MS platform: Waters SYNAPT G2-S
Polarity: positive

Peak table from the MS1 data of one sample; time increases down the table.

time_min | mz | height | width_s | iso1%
13.58 | 125.9640 | 2.2e3 | 20 | -
13.66 | 104.0093 | 5.8e2 | 17 | -
13.72 | 214.8895 | 2.1e3 | 17 | -
13.72 | 124.9563 | 2.1e3 | 45 | -
13.72 | 197.9159 | 2.1e3 | 17 | -
13.72 | 273.8549 | 1.8e3 | 22 | -
13.72 | 200.8574 | 1.7e3 | 17 | -
13.72 | 197.8932 | 1.5e3 | 20 | -
13.72 | 211.8938 | 1.2e3 | 25 | -
13.72 | 217.8858 | 1.1e3 | 12 | -
13.72 | 229.8600 | 8.2e2 | 33 | -
13.72 | 225.9116 | 7.8e2 | 12 | -
13.72 | 270.8850 | 5.7e2 | 65 | -
13.80 | 291.8618 | 1.4e3 | 32 | -
13.80 | 185.8848 | 1.3e3 | 24 | -
13.80 | 219.9340 | 7.2e2 | 20 | -
13.80 | 329.8064 | 5.8e2 | 36 | -
13.80 | 159.9668 | 5.2e2 | 32 | -
13.85 | 217.8597 | 2.1e3 | 50 | -
13.85 | 242.8901 | 1.4e3 | 23 | -
13.85 | 110.9607 | 6.6e2 | 70 | -
13.85 | 260.8868 | 5.9e2 | 60 | -
13.85 | 235.8697 | 5.7e2 | 48 | -
13.85 | 225.8892 | 5.2e2 | 41 | -
13.85 | 297.8755 | 4.9e2 | 52 | -
13.85 | 231.8940 | 4.1e2 | 33 | -
13.85 | 102.4561 | 3.5e2 | 23 | -
13.85 | 186.9557 | 3.2e2 | 53 | -
13.85 | 216.8708 | 3.0e2 | 40 | -
13.93 | 303.8834 | 1.9e3 | 48 | -
13.93 | 295.8370 | 1.4e3 | 40 | -
13.93 | 209.9398 | 1.3e3 | 32 | -
13.93 | 145.9296 | 9.2e2 | 28 | -
13.93 | 149.9567 | 6.8e2 | 56 | -
13.93 | 248.3587 | 6.7e2 | 36 | -
13.93 | 196.4108 | 5.9e2 | 25 | -
13.93 | 259.8946 | 5.9e2 | 23 | -
13.93 | 115.9399 | 5.6e2 | 41 | -
13.93 | 104.9579 | 5.6e2 | 37 | -
13.93 | 370.8349 | 5.0e2 | 25 | -
13.93 | 396.7946 | 4.3e2 | 56 | -
13.93 | 135.9459 | 2.8e2 | 33 | -
13.99 | 218.8671 | 2.1e3 | 53 | -
13.99 | 135.9925 | 1.8e3 | 56 | -
13.99 | 348.8866 | 1.3e3 | 64 | -
13.99 | 136.4630 | 1.2e3 | 28 | -
13.99 | 392.8142 | 8.5e2 | 45 | -
13.99 | 219.8977 | 8.0e2 | 28 | -
13.99 | 238.9391 | 6.5e2 | 32 | -
13.99 | 178.9090 | 6.4e2 | 65 | -
13.99 | 185.8934 | 4.8e2 | 37 | -
13.99 | 336.8630 | 4.5e2 | 36 | -
13.99 | 231.9591 | 4.5e2 | 23 | -
13.99 | 180.4249 | 4.5e2 | 40 | -
13.99 | 301.8883 | 3.9e2 | 20 | -
13.99 | 220.9288 | 3.9e2 | 53 | -
13.99 | 253.8566 | 3.8e2 | 20 | -
13.99 | 298.8523 | 3.6e2 | 36 | -
13.99 | 328.8361 | 3.5e2 | 35 | -
13.99 | 237.3670 | 2.7e2 | 33 | -
14.05 | 172.8623 | 1.9e3 | 41 | -
14.05 | 453.7836 | 1.4e3 | 48 | -
14.05 | 149.9541 | 7.8e2 | 28 | -
14.05 | 409.7574 | 7.1e2 | 57 | -
14.05 | 210.4089 | 7.0e2 | 23 | -
14.05 | 402.8070 | 7.0e2 | 28 | -
14.05 | 171.4197 | 6.3e2 | 33 | -
14.05 | 210.9277 | 5.4e2 | 20 | -
14.05 | 263.8672 | 5.4e2 | 32 | -
14.05 | 229.8823 | 5.4e2 | 23 | -
14.05 | 174.8776 | 5.3e2 | 32 | -
14.05 | 151.9456 | 5.3e2 | 37 | -
14.05 | 262.3573 | 4.4e2 | 36 | -
14.05 | 252.8714 | 4.3e2 | 40 | -
14.05 | 232.8649 | 4.3e2 | 41 | -
14.05 | 334.8251 | 3.9e2 | 48 | -
14.05 | 180.9176 | 3.6e2 | 16 | -
14.05 | 219.4133 | 3.5e2 | 48 | -
14.05 | 283.8243 | 3.4e2 | 32 | -
14.05 | 190.8718 | 3.2e2 | 40 | -
14.13 | 367.8254 | 1.4e3 | 28 | 33
14.13 | 219.9297 | 1.2e3 | 61 | -
14.13 | 240.3912 | 8.4e2 | 28 | -
14.13 | 260.8631 | 7.4e2 | 53 | -
14.13 | 226.3949 | 5.5e2 | 60 | -
14.13 | 284.3196 | 3.5e2 | 25 | -
14.13 | 378.7859 | 3.2e2 | 28 | -
14.13 | 201.9063 | 3.1e2 | 40 | -
14.13 | 335.8630 | 2.7e2 | 23 | -
14.13 | 308.3244 | 2.5e2 | 36 | -
14.19 | 177.9020 | 1.0e3 | 69 | -
14.19 | 206.9488 | 5.6e2 | 45 | -
14.19 | 277.8871 | 3.3e2 | 48 | -
14.19 | 151.9493 | 2.8e2 | 32 | -
14.19 | 235.8745 | 2.2e2 | 48 | -
14.27 | 269.9097 | 2.4e3 | 48 | -
14.27 | 210.9373 | 7.2e2 | 28 | -
14.27 | 489.7334 | 5.3e2 | 40 | -
14.27 | 379.7855 | 4.7e2 | 40 | -
14.27 | 193.9409 | 3.8e2 | 32 | -
14.27 | 336.8042 | 3.1e2 | 40 | -
14.27 | 404.7755 | 2.6e2 | 56 | -
14.32 | 138.9919 | 1.2e3 | 33 | -
14.32 | 169.9147 | 4.7e2 | 52 | -
14.32 | 216.9407 | 4.0e2 | 32 | -
14.32 | 170.9820 | 2.8e2 | 40 | -
14.32 | 296.8372 | 2.7e2 | 45 | -
14.32 | 337.8245 | 2.6e2 | 33 | -
14.32 | 177.1278 | 2.6e2 | 28 | -
14.32 | 317.8539 | 2.5e2 | 28 | -
14.40 | 234.9427 | 7.4e2 | 56 | -
14.40 | 363.7832 | 2.8e2 | 25 | -
14.46 | 131.9676 | 7.0e2 | 23 | -
14.46 | 368.8358 | 3.0e2 | 32 | -
14.46 | 410.7660 | 2.9e2 | 48 | -
14.46 | 189.8644 | 2.4e2 | 23 | -
14.52 | 174.9383 | 7.2e2 | 40 | -
14.52 | 335.8561 | 4.9e2 | 36 | -
14.52 | 199.9429 | 4.4e2 | 48 | -
14.52 | 257.8556 | 2.4e2 | 20 | -
14.60 | 172.9233 | 3.7e2 | 36 | -
14.60 | 461.7361 | 2.4e2 | 41 | -
14.66 | 250.8398 | 4.0e2 | 20 | -
